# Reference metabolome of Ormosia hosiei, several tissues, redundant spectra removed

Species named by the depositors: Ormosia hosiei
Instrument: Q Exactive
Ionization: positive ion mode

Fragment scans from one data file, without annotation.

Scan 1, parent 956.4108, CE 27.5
<123.044, 2> <167.070, 100> <193.086, 8> <211.096, 24>

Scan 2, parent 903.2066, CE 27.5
<98.976, 5> <116.986, 8> <134.996, 9> <164.985, 5> <177.007, 4> <182.996, 20> <201.007, 100> <219.017, 31> <224.023, 7> <243.017, 5> <309.028, 6> <327.038, 9> <345.049, 4> <351.038, 18> <369.049, 40> <387.059, 25> <411.060, 4> <471.081, 19>

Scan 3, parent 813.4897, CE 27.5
<60.052, 5> <70.034, 14> <70.038, 11> <154.923, 4> <621.195, 5> <813.491, 100>

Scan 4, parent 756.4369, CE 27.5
<79.053, 11> <81.032, 28> <81.038, 11> <81.069, 10> <83.084, 10> <91.053, 10> <95.048, 14> <97.099, 10> <105.068, 9> <107.047, 10> <125.094, 10> <193.122, 14> <267.159, 37> <367.227, 15> <385.237, 21> <459.274, 100> <477.285, 98> <491.300, 13>

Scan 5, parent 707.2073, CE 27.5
<119.019, 12> <131.019, 9> <143.019, 14> <145.035, 7> <161.029, 22> <173.030, 21> <185.029, 35> <197.029, 14> <203.040, 15> <215.040, 11> <227.040, 9> <245.051, 100> <263.061, 14> <275.061, 12> <284.066, 7> <305.072, 14> <365.093, 49> <425.114, 53>

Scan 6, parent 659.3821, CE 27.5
<56.966, 35> <146.996, 5> <217.073, 4> <251.095, 5> <263.095, 5> <277.111, 18> <279.126, 5> <281.106, 12> <295.121, 6> <299.116, 7> <331.158, 56> <349.168, 100> <353.102, 23> <367.179, 98> <372.184, 17> <390.195, 26> <641.372, 4> <659.382, 35>

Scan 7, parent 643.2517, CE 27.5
<67.055, 1> <69.071, 1> <69.964, 1> <69.968, 2> <81.071, 1> <91.055, 1> <93.070, 1> <95.086, 1> <101.976, 1> <105.070, 1> <107.086, 1> <109.102, 1> <392.820, 1> <643.252, 100>

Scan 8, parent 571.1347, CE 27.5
<119.019, 27> <143.019, 17> <145.035, 10> <155.019, 10> <161.029, 33> <173.029, 30> <185.030, 44> <197.029, 17> <203.040, 16> <215.040, 11> <227.040, 10> <245.051, 100> <263.062, 15> <275.061, 13> <305.072, 11> <349.061, 14> <365.092, 20> <511.116, 12>

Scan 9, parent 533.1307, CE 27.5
<119.049, 8> <121.029, 13> <209.008, 11> <227.019, 6> <235.024, 10> <271.060, 7> <309.039, 100> <327.050, 8> <335.055, 17> <339.050, 24> <347.055, 9> <363.050, 28> <365.065, 10> <371.112, 9> <375.049, 7> <393.060, 53> <411.071, 27> <429.082, 63>

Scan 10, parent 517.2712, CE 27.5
<69.071, 1> <70.961, 1> <70.965, 2> <75.082, 1> <79.055, 1> <217.990, 1> <293.149, 1> <311.126, 1> <325.073, 1> <337.159, 1> <346.082, 1> <361.108, 1> <379.118, 6> <412.199, 1> <413.187, 6> <428.209, 5> <517.272, 100>

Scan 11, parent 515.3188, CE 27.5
<55.055, 1> <67.055, 1> <69.071, 1> <79.055, 1> <81.070, 1> <91.055, 1> <93.070, 1> <95.086, 1> <105.070, 1> <107.086, 1> <109.101, 1> <119.085, 1> <131.085, 1> <133.102, 1> <135.116, 1> <203.053, 1> <259.080, 1> <515.318, 100>

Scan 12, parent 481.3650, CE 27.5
<126.893, 1> <194.213, 1> <242.287, 1> <308.282, 1> <463.355, 3> <464.682, 1> <481.365, 100>

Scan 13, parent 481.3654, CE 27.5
<59.926, 1> <100.965, 1> <411.998, 1> <463.353, 3> <481.365, 100>

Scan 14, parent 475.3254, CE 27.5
<50.915, 12> <66.890, 11> <81.070, 20> <93.070, 11> <95.086, 21> <105.070, 12> <109.101, 14> <119.085, 14> <121.101, 23> <146.020, 11> <250.062, 15> <251.047, 22> <266.984, 12> <340.196, 12> <439.355, 15> <457.366, 19> <475.323, 100>

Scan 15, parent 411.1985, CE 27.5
<70.066, 1> <72.082, 1> <84.081, 1> <147.044, 1> <249.145, 1> <411.198, 100>

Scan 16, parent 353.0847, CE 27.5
<56.965, 1> <69.034, 1> <72.995, 1> <85.029, 2> <98.975, 1> <143.019, 1> <173.029, 2> <174.045, 1> <192.055, 2> <245.050, 1> <251.008, 1> <353.084, 100>

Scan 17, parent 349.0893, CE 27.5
<69.034, 6> <70.066, 6> <72.081, 12> <84.081, 10> <85.029, 13> <97.029, 5> <119.019, 10> <119.049, 6> <131.019, 6> <169.068, 9> <182.081, 5> <187.045, 5> <187.079, 7> <215.004, 7> <229.017, 6> <247.031, 5> <253.130, 6> <349.091, 100>

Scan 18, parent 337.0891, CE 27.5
<55.946, 4> <70.903, 10> <264.739, 5> <337.086, 100>

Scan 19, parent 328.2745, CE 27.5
<69.938, 1> <84.081, 1> <96.081, 1> <98.097, 2> <98.985, 50> <110.097, 2> <116.995, 2> <148.112, 1> <162.128, 3> <174.992, 5> <176.989, 2> <245.201, 8> <328.274, 100>

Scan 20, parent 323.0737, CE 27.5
<56.208, 2> <70.148, 14> <74.787, 2> <79.868, 2> <83.578, 2> <112.718, 2> <126.724, 2> <300.154, 2> <323.074, 100>

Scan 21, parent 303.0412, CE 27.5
<119.019, 4> <134.997, 2> <137.029, 3> <177.009, 11> <178.010, 2> <217.041, 2> <219.020, 20> <220.021, 4> <221.017, 2> <225.008, 2> <243.019, 6> <261.030, 100> <262.032, 20> <279.005, 3> <284.046, 7> <285.048, 2>

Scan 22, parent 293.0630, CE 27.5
<118.081, 2> <161.995, 3> <175.045, 5> <217.836, 2> <247.067, 2> <269.054, 3> <293.063, 100>

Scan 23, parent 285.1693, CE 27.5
<81.070, 2> <123.044, 3> <147.117, 4> <153.003, 4> <155.019, 24> <156.998, 3> <171.014, 100> <172.993, 3> <178.035, 4> <194.030, 10> <221.102, 6> <237.097, 20> <260.113, 2> <285.167, 2>

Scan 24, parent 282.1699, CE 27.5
<55.019, 4> <67.055, 4> <70.066, 4> <71.050, 5> <81.071, 4> <85.029, 4> <95.050, 15> <96.081, 3> <98.097, 13> <113.060, 22> <114.092, 4> <124.112, 33> <141.055, 44> <142.123, 7> <150.077, 10> <240.123, 3> <264.156, 5> <282.168, 100>

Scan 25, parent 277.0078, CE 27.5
<56.966, 10> <98.976, 52> <116.986, 63> <119.019, 18> <134.996, 56> <137.029, 10> <142.035, 9> <153.007, 12> <177.010, 8> <219.020, 13> <250.992, 29> <256.966, 9> <258.964, 11> <258.997, 41> <261.030, 10> <262.031, 6> <263.028, 14> <277.007, 100>

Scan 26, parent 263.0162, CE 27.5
<83.084, 9> <191.117, 12> <216.830, 9> <263.017, 100>

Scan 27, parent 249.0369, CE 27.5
<105.070, 15> <146.081, 17> <195.103, 11> <231.137, 21> <249.037, 100>

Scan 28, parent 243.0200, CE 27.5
<56.966, 2> <98.976, 5> <101.009, 3> <116.986, 8> <119.019, 43> <134.997, 11> <137.029, 20> <153.008, 4> <158.999, 3> <177.009, 88> <178.011, 4> <195.020, 2> <201.009, 5> <217.041, 12> <219.020, 100> <220.021, 11> <225.008, 8> <243.019, 23>

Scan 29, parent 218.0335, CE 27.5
<55.055, 3> <56.966, 6> <70.066, 2> <72.081, 8> <84.081, 2> <85.029, 3> <91.055, 3> <98.976, 6> <116.986, 6> <119.049, 13> <134.996, 6> <147.044, 100> <156.065, 3> <156.074, 2> <172.060, 3> <174.085, 2>

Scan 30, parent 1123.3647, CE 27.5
<85.029, 6> <165.018, 11> <183.029, 25> <285.075, 28> <310.047, 26> <313.070, 3> <325.070, 100> <326.074, 2> <369.133, 6> <381.133, 8> <487.123, 5> <543.186, 65>
